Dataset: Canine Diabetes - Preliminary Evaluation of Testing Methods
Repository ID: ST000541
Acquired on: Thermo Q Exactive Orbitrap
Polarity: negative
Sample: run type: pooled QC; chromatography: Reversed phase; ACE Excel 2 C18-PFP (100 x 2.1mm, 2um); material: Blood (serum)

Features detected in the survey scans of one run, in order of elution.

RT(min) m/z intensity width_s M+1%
14.74 123.0564 1.0e5 1 -
14.74 149.0466 1.0e5 1 -
14.74 150.0671 8.2e4 1 -
14.74 159.0674 7.8e4 1 -
14.74 138.0671 7.6e4 4 -
14.74 117.0201 7.6e4 4 -
14.74 134.0723 6.9e4 1 -
14.74 186.0784 6.9e4 1 -
14.74 175.0625 6.9e4 1 -
14.74 172.0629 6.4e4 1 -
14.74 125.0358 6.0e4 1 -
14.74 147.0673 5.8e4 1 -
14.74 164.0465 4.9e4 2 -
14.74 144.0567 4.7e4 1 -
14.74 198.0783 4.7e4 1 -
14.74 135.0310 4.6e4 1 -
14.74 187.0624 4.4e4 2 -
14.74 121.0405 4.4e4 1 -
14.74 161.0467 4.4e4 1 -
14.74 158.0469 4.3e4 1 -
14.74 177.0782 4.3e4 1 -
14.74 190.0734 4.2e4 1 -
14.74 146.0722 4.1e4 1 -
14.74 205.9372 4.0e4 2 -
14.74 194.9735 3.8e4 1 -
14.74 120.0203 3.8e4 1 -
14.74 140.0466 3.7e4 3 -
14.74 202.0732 3.6e4 2 -
14.74 169.0518 3.6e4 1 -
14.74 137.0354 3.5e4 1 -
14.74 161.0830 3.4e4 2 -
14.74 184.0631 3.4e4 2 -
14.74 127.0514 3.3e4 6 -
14.75 764.5235 3.8e4 9 -
14.75 215.8570 3.4e4 5 -
14.75 98.9389 2.0e5 38 -
14.75 539.1295 3.7e4 5 -
14.76 95.0248 4.7e4 2 -
14.76 104.0251 4.9e4 2 -
14.76 125.0357 3.8e4 2 -
14.76 111.0198 3.5e4 4 -
14.76 83.9300 3.4e4 4 -
14.76 90.9802 3.3e4 6 -
14.77 90.0093 4.2e4 1 -
14.77 925.5094 3.7e4 7 -
14.78 840.5785 3.3e4 5 -
14.80 838.5941 3.7e4 4 -
14.80 269.2121 3.7e4 2 -
14.81 223.0278 8.8e4 3 -
14.81 240.0593 1.4e5 3 -
14.81 241.0560 8.7e4 3 -
14.81 507.1216 6.7e4 2 39
14.81 285.0650 4.3e4 2 -
14.82 186.0783 6.5e4 2 -
14.82 175.0624 6.2e4 4 -
14.82 134.0724 5.7e4 2 -
14.82 161.0466 4.5e4 4 -
14.82 184.0629 3.8e4 1 -
14.82 144.0565 3.8e4 2 -
14.82 137.0354 3.3e4 4 -
14.82 160.0516 3.3e4 2 -
14.82 165.0407 1.6e5 4 -
14.82 117.0601 6.6e4 3 -
14.82 116.9619 1.4e5 10 -
14.83 128.8814 3.6e4 9 -
14.84 345.1856 7.7e4 2 33
14.84 339.1995 8.8e4 18 26
14.84 202.0732 3.3e4 1 -
14.85 900.5017 5.6e4 76 -
14.85 104.0251 5.4e4 2 -
14.85 82.0406 3.7e4 5 -
14.86 172.0628 3.9e4 2 -
14.86 158.0470 4.0e4 2 -
14.86 90.0093 7.2e4 2 -
14.86 108.0202 7.0e4 2 -
14.86 95.0248 5.4e4 2 -
14.86 904.5316 3.3e4 7 -
14.87 742.5395 3.9e4 2 -
14.88 838.6042 4.4e4 9 -
14.88 853.5794 2.3e5 109 -
14.89 116.8950 1.6e5 13 -
14.89 105.0455 6.4e4 15 -
14.89 117.0602 5.3e4 4 -
14.89 299.2590 4.5e4 3 -
14.89 82.0294 3.5e4 2 -
14.90 112.9986 1.1e5 24 -
14.90 116.7960 6.7e4 2 -
14.90 838.5927 4.3e4 6 58
14.90 812.5799 3.5e4 16 -
14.92 870.5490 4.1e4 3 -
14.93 116.9623 1.4e5 3 -
14.93 794.5456 3.5e4 1 -
14.95 150.0671 4.0e4 4 -
14.96 297.2431 7.0e4 3 13
14.96 249.1493 6.8e4 3 -
14.98 924.5072 5.6e4 78 -
14.98 155.8656 1.0e5 145 -
14.98 197.8079 4.7e4 5 -
14.98 553.1320 3.4e4 4 -
14.99 134.0724 3.3e4 3 -
14.99 195.8110 3.9e4 5 -
15.00 838.6027 4.4e4 3 -
15.00 925.5107 3.8e4 23 -
15.01 138.0670 4.7e4 2 -
15.02 116.9619 1.5e5 6 -
15.02 806.5825 6.1e4 76 16
15.02 104.0252 3.9e4 3 -
15.02 117.0607 4.8e4 2 -
15.03 116.7955 5.4e4 2 -
15.05 299.9191 3.5e4 7 -
15.05 820.5620 3.5e4 5 -
15.06 90.0093 9.5e4 3 -
15.06 104.0252 8.1e4 2 -
15.06 82.0294 5.0e4 2 -
15.06 97.0406 4.0e4 2 -
15.06 164.0465 3.7e4 4 -
15.06 140.0467 3.3e4 3 -
15.06 82.0406 4.1e4 3 -
15.06 80.0250 3.3e4 2 -
15.07 141.0670 3.4e4 12 -
15.07 108.0202 7.5e4 5 -
15.07 134.0724 4.2e4 5 -
15.07 191.0574 4.1e4 2 -
15.08 316.7790 4.7e4 76 -
15.09 271.2278 1.4e5 3 20
15.09 297.2433 9.6e4 2 10
15.09 299.2589 4.1e4 3 -
15.09 121.9047 3.3e4 10 -
15.09 116.9622 1.4e5 7 -
15.09 800.5447 1.0e5 92 -
15.10 846.5629 4.0e4 25 -
15.13 120.0203 4.8e4 6 -
15.13 161.0466 4.6e4 6 -
15.13 182.0473 4.0e4 1 -
15.13 121.0404 3.8e4 2 -
15.13 155.0364 3.8e4 1 -
15.13 198.0782 3.7e4 1 -
15.13 177.0781 3.5e4 1 -
15.13 158.0470 3.5e4 3 -
15.13 83.9301 3.5e4 12 -
15.13 169.0519 3.3e4 2 -
15.13 194.9735 3.9e4 3 -
15.14 90.0093 6.5e4 2 -
15.14 159.0674 5.7e4 7 -
15.14 172.0629 4.8e4 7 -
15.14 82.0294 4.3e4 2 -
15.14 269.2119 6.0e4 2 29
15.14 117.0603 5.6e4 3 -
15.16 116.7954 5.0e4 3 -
15.17 857.6018 8.5e4 146 -
15.17 116.9622 1.5e5 4 -
15.20 119.9330 6.3e4 176 -
15.21 136.0515 2.1e5 5 -
15.21 120.0566 2.1e5 6 -
15.21 122.0360 2.1e5 3 -
15.21 134.0359 1.8e5 2 -
15.21 157.0518 1.8e5 4 -
15.21 117.0202 1.7e5 1 -
15.21 132.0566 1.7e5 4 -
15.21 118.0409 1.6e5 4 -
15.21 148.0517 1.4e5 2 -
15.21 90.0093 1.2e5 1 -
15.21 108.0202 1.1e5 3 -
15.21 159.0675 1.1e5 2 -
15.21 107.0250 1.0e5 2 -
15.21 104.0252 9.9e4 1 -
15.21 149.0466 9.5e4 4 -
15.21 171.0675 9.4e4 3 -
15.21 147.0674 8.6e4 2 -
15.21 186.0784 8.1e4 2 -
15.21 161.0467 7.6e4 1 -
15.21 175.0624 7.4e4 2 -
15.21 142.0409 7.1e4 4 -
15.21 150.0671 7.0e4 4 -
15.21 164.0466 6.5e4 2 -
15.21 138.0672 6.5e4 6 -
15.21 194.9735 6.3e4 2 -
15.21 184.0630 6.2e4 1 -
15.21 125.0358 5.8e4 3 -
15.21 155.0363 5.7e4 2 -
15.21 119.0249 5.4e4 7 -
15.21 158.0470 5.4e4 2 -
15.21 95.0248 5.4e4 1 -
15.21 120.0203 5.1e4 2 -
15.21 134.0725 5.1e4 5 -
15.21 198.0784 4.8e4 3 -
15.21 121.0405 4.7e4 2 -
15.21 169.0520 4.7e4 1 -
15.21 173.0466 4.5e4 2 -
15.21 202.0734 4.1e4 2 -
15.21 170.0474 4.0e4 1 -
15.21 177.0782 3.9e4 2 -
15.21 82.0294 3.9e4 2 -
15.21 160.0628 3.8e4 1 -
15.21 140.0468 3.8e4 2 -
15.21 173.0827 3.8e4 2 -
15.21 97.0407 3.7e4 1 -
15.21 135.0311 3.5e4 1 -
15.21 190.0735 3.5e4 1 -
15.21 147.0310 3.5e4 2 -
15.21 196.0627 3.4e4 2 -
15.21 146.0725 3.4e4 2 -
15.21 160.0515 3.3e4 1 -
15.21 210.0784 3.3e4 2 -
15.21 162.0673 3.3e4 2 -
15.21 182.0473 3.3e4 1 -
15.21 113.0354 3.4e4 2 -
15.22 191.0573 5.1e4 3 -
15.22 144.0566 4.4e4 2 -
15.25 872.5658 3.4e4 4 -
15.25 812.5817 3.4e4 2 -
15.25 117.0607 8.8e4 2 -
15.26 116.7953 7.7e4 2 -
15.29 801.5486 5.0e4 65 -
15.30 159.0674 7.2e4 2 -
15.30 147.0674 6.6e4 2 -
15.30 90.0093 6.4e4 1 -
15.30 186.0784 6.1e4 2 -
15.30 155.0363 4.3e4 1 -
15.30 82.0406 4.3e4 3 -
15.30 127.0514 4.1e4 2 -
15.30 82.0294 3.6e4 3 -
15.30 184.0627 3.4e4 2 -
15.30 173.0466 3.4e4 1 -
15.30 117.0605 5.9e4 1 -
15.31 844.5619 8.5e4 77 -
15.31 172.0628 5.4e4 4 -
15.31 284.8413 4.2e4 49 -
15.31 144.0566 3.7e4 2 -
15.31 118.0409 1.1e5 5 -
15.31 123.0564 6.6e4 2 -
15.31 138.0671 6.2e4 2 -
15.34 116.9618 1.6e5 9 -
15.35 116.7951 5.6e4 3 -
15.35 116.8950 1.6e5 21 -
15.35 90.0092 4.1e4 1 -
15.35 117.0614 7.3e4 2 -
15.37 104.0251 6.9e4 1 -
15.37 90.0093 6.8e4 1 -
15.37 194.9735 4.1e4 2 -
15.40 112.9986 1.0e5 14 -
15.42 98.9389 1.9e5 5 -
15.42 927.5250 1.5e5 100 -
15.44 220.1466 7.1e4 2 14
15.44 845.5658 4.7e4 35 -
15.46 838.5970 3.6e4 3 -
15.47 132.0566 1.2e5 2 -
15.47 186.0784 6.1e4 2 -
15.47 175.0624 4.5e4 2 -
15.47 120.0203 4.4e4 4 -
15.47 187.0623 4.1e4 2 -
15.47 191.0574 3.6e4 5 -
15.47 184.0628 3.5e4 2 -
15.47 177.0781 3.4e4 3 -
15.47 155.0362 3.3e4 2 -
15.47 98.9389 1.9e5 4 -
15.47 164.0465 3.6e4 2 -
15.48 134.0724 4.2e4 2 -
15.48 136.0514 1.7e5 3 -
15.48 90.0093 1.2e5 1 -
15.48 118.0409 1.1e5 5 -
15.48 108.0202 9.4e4 2 -
15.48 107.0250 9.2e4 2 -
15.48 148.0516 8.8e4 3 -
15.48 104.0251 7.1e4 2 -
15.48 159.0675 6.5e4 2 -
15.48 147.0674 6.2e4 2 -
15.48 172.0628 5.9e4 2 -
15.48 95.0248 5.9e4 1 -
15.48 150.0671 4.5e4 2 -
15.48 161.0467 4.4e4 2 -
15.48 80.0249 4.3e4 1 -
15.48 198.0783 4.2e4 2 -
15.48 98.0243 3.7e4 7 -
15.48 82.0294 3.7e4 1 -
15.48 125.0358 3.4e4 2 -
15.48 156.0566 3.3e4 3 -
15.48 928.5275 6.7e4 60 -
15.50 926.5218 2.3e5 135 -
15.50 116.9620 1.5e5 19 -
15.52 83.9301 3.7e4 12 -
15.52 116.7949 5.2e4 2 -
15.53 117.0613 7.8e4 2 -
15.54 90.0093 4.6e4 2 -
15.55 140.9861 2.0e5 332 -
15.56 923.5816 6.2e4 66 26
15.56 258.8448 3.9e4 9 -
15.58 872.5649 3.3e4 3 -
15.58 338.7609 3.3e4 10 -
15.59 332.8464 4.3e4 7 -
15.59 922.5789 1.0e5 147 -
15.59 90.0093 3.6e4 1 -
15.60 186.0785 6.0e4 2 -
15.60 194.9736 5.9e4 2 -
15.60 134.0723 4.9e4 2 -
15.61 91.0297 1.1e5 41 -
15.61 116.7956 7.4e4 1 -
15.63 83.9299 3.5e4 1 -
15.64 116.7945 5.8e4 2 -
15.64 338.7610 3.7e4 11 -
15.65 117.0609 1.0e5 1 -
15.65 90.0093 7.9e4 1 -
15.65 116.7980 6.8e4 1 -
15.65 104.0251 4.9e4 1 -
15.66 240.0595 1.2e5 3 -
15.66 144.0316 3.4e4 4 -
15.67 214.8592 1.5e5 169 -
15.67 223.0278 8.3e4 3 -
15.67 241.0559 7.5e4 3 -
15.67 91.0216 4.4e4 4 -
15.67 581.1398 9.3e4 3 54
15.68 112.9986 1.0e5 4 -
15.69 223.7981 4.2e4 8 -
15.69 191.0574 4.1e4 2 -
15.69 161.0465 3.4e4 1 -
15.69 125.0358 3.3e4 1 -
15.73 148.0516 7.2e4 2 -
15.73 182.9212 7.0e4 108 -
15.73 159.0675 6.7e4 1 -
15.73 150.0671 4.5e4 2 -
15.73 147.0673 4.3e4 2 -
15.73 175.0623 4.1e4 1 -
15.73 202.0732 3.6e4 2 -
15.73 187.0623 3.5e4 1 -
15.73 184.0625 3.4e4 1 -
15.73 342.8546 3.7e4 2 -
15.73 161.9136 3.3e4 9 -
15.74 140.8873 3.5e4 30 -
15.74 116.7955 7.4e4 3 -
15.74 117.0629 4.0e4 2 -
15.75 116.9637 1.2e5 3 -
15.75 116.8970 1.1e5 3 -
15.77 838.5964 4.6e4 3 -
15.77 288.8368 3.8e4 4 -
15.77 112.9986 9.8e4 4 -
15.78 91.0297 1.3e5 8 -
15.78 90.0093 9.5e4 1 -
15.78 116.7955 7.0e4 1 -
15.78 184.0628 4.3e4 2 -
15.79 198.0782 4.3e4 1 -
15.79 185.9159 1.0e5 172 -
15.79 375.1320 4.1e4 2 -
15.80 90.0093 7.0e4 1 -
15.80 98.9389 2.2e5 23 -
15.80 102.9377 4.8e4 51 -
15.80 83.9300 4.0e4 4 -
15.82 116.9615 1.6e5 21 -
15.82 107.0441 2.6e5 6 -
15.82 122.0360 2.3e5 1 -
15.82 163.0625 2.3e5 3 -
15.82 132.0566 1.9e5 1 -
15.82 148.0517 1.2e5 2 -
15.82 108.0203 1.1e5 2 -
15.82 186.0784 9.0e4 2 -
15.82 159.0674 8.6e4 5 -
15.82 138.0671 7.2e4 2 -
15.82 175.0623 6.7e4 1 -
15.82 150.0671 6.2e4 2 -
15.82 134.0723 5.9e4 3 -
15.82 202.0732 5.7e4 1 -
15.82 155.0363 5.6e4 2 -
15.82 198.0783 5.5e4 2 -
15.82 184.0628 5.4e4 2 -
15.82 125.0357 5.1e4 2 -
15.82 164.0466 5.0e4 2 -
15.82 121.0405 4.9e4 1 -
15.82 177.0782 4.8e4 1 -
15.82 189.0779 4.4e4 1 -
15.82 161.0467 4.4e4 8 -
15.82 173.0464 3.9e4 1 -
15.82 162.0672 3.8e4 2 -
15.82 213.0894 3.7e4 1 -
15.82 146.0360 3.6e4 2 -
15.82 187.0623 3.6e4 1 -
15.82 190.0733 3.4e4 1 -
15.82 113.0354 3.4e4 3 -
15.82 196.0627 3.3e4 2 -
15.83 117.0629 4.2e4 2 -
15.84 90.0093 1.2e5 1 -
15.84 104.0252 6.6e4 1 -
15.84 95.0249 5.7e4 2 -
15.84 80.0249 4.1e4 1 -
15.84 97.0406 3.7e4 4 -
15.86 132.9002 2.1e5 57 -
15.86 102.9326 2.1e5 68 -
15.87 200.8589 5.5e4 93 -
15.88 257.8453 1.0e5 156 -
15.88 90.0093 6.2e4 1 -
15.88 193.9324 4.0e4 23 -
15.90 175.0624 5.6e4 1 -
15.90 198.0785 4.4e4 2 -
15.90 177.0782 4.1e4 1 -
15.90 144.0565 3.9e4 1 -
15.90 104.0251 4.9e4 1 -
15.90 137.8917 1.6e5 57 -
15.90 220.8489 1.5e5 196 -
15.90 354.8287 3.3e4 11 -
15.91 116.7954 6.3e4 2 -
15.91 119.9241 3.8e4 13 -
15.91 112.9985 8.8e4 8 -
